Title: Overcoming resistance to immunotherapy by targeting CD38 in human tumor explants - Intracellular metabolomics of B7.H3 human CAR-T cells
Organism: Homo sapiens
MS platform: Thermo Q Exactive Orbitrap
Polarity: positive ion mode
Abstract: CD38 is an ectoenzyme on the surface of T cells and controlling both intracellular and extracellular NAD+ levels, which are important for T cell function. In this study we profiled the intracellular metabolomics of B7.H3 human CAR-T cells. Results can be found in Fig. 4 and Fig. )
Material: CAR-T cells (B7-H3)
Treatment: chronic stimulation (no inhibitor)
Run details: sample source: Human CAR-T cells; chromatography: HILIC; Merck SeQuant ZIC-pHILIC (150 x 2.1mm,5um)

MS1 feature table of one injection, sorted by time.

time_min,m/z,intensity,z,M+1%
12.30,215.017,1.2e6,1,6
12.30,200.103,2.5e5,-,-
12.32,235.093,2.1e6,1,9
12.32,483.993,6.6e5,1,11
12.32,369.250,2.5e5,-,-
12.34,261.121,4.5e5,-,-
12.47,357.250,3.1e5,1,19
12.49,389.033,5.3e5,1,13
12.51,70.065,2.7e5,-,-
12.53,115.087,2.0e6,1,5
12.53,231.117,3.6e5,-,-
12.57,319.077,4.9e5,1,11
12.61,208.046,2.3e5,-,-
12.63,189.135,2.4e5,-,-
12.65,218.114,2.9e5,-,-
12.65,199.143,2.4e5,-,-
12.73,144.102,1.9e6,1,7
12.73,744.864,4.3e5,-,-
12.73,255.098,4.2e5,-,-
12.75,162.132,4.1e5,-,-
12.79,744.955,2.6e5,-,-
12.83,744.591,2.9e5,-,-
12.85,744.500,2.5e5,-,-
12.93,309.080,1.6e6,1,10
12.93,744.681,3.7e5,-,-
12.93,306.076,2.5e5,-,-
12.95,744.773,3.8e5,-,-
12.99,523.999,8.0e5,1,11
13.14,169.134,2.5e5,-,-
13.14,247.140,2.5e5,-,-
13.16,203.103,7.1e5,1,10
13.18,162.962,2.9e5,-,-
13.18,184.944,2.6e5,-,-
13.24,101.067,3.7e5,-,-
13.28,130.159,2.4e6,1,10
13.28,90.055,8.9e5,-,-
13.28,84.045,8.3e5,-,-
13.28,88.087,6.1e5,-,-
13.28,118.050,4.0e5,-,-
13.28,779.793,3.8e5,-,-
